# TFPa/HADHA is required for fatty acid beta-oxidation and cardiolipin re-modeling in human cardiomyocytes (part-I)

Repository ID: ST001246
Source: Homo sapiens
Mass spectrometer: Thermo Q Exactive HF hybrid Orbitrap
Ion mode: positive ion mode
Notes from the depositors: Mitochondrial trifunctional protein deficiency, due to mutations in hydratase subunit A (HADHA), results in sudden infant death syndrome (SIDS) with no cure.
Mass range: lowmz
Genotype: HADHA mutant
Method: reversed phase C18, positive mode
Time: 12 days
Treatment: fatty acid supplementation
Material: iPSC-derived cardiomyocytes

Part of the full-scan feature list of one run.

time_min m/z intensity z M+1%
9.84 968.8550 8.6e5 - -
9.84 838.7858 4.8e5 - -
9.84 942.8389 4.1e5 - -
9.84 879.8204 3.9e5 - -
9.84 124.0870 3.5e5 - -
9.84 896.6667 3.5e5 - -
9.84 918.7033 3.3e5 - -
9.84 850.7853 3.1e5 - -
9.84 217.6848 2.6e5 - -
9.84 934.7855 2.6e5 - -
9.84 852.7999 2.5e5 - -
9.84 480.3954 2.5e5 - -
9.84 927.8201 2.5e5 - -
9.84 960.8009 2.2e5 - -
9.85 866.8082 2.7e5 - -
9.86 214.0800 1.2e6 - -
9.87 966.8482 3.1e6 1 66
9.87 601.5187 1.4e6 1 49
9.87 865.8047 1.1e6 - -
9.87 952.8280 7.1e5 1 56
9.87 878.8165 6.4e5 - -
9.87 964.8319 4.3e5 1 48
9.87 982.8695 3.9e5 - -
9.87 577.5192 3.5e5 - -
9.87 224.4391 3.5e5 - -
9.87 224.4459 2.4e5 - -
9.87 230.9499 2.3e5 - -
9.88 992.8634 2.6e6 1 73
9.88 1006.8793 1.3e6 1 69
9.88 603.5348 9.6e5 1 41
9.88 917.6990 6.1e5 - -
9.88 224.1883 5.3e5 2 16
9.88 230.6920 4.9e5 - -
9.88 904.7342 4.1e5 - -
9.88 575.5036 3.4e5 - -
9.88 224.1953 3.3e5 - -
9.88 230.9428 3.1e5 - -
9.88 230.6993 3.0e5 - -
9.88 938.8150 3.0e5 1 85
9.88 224.2005 2.8e5 - -
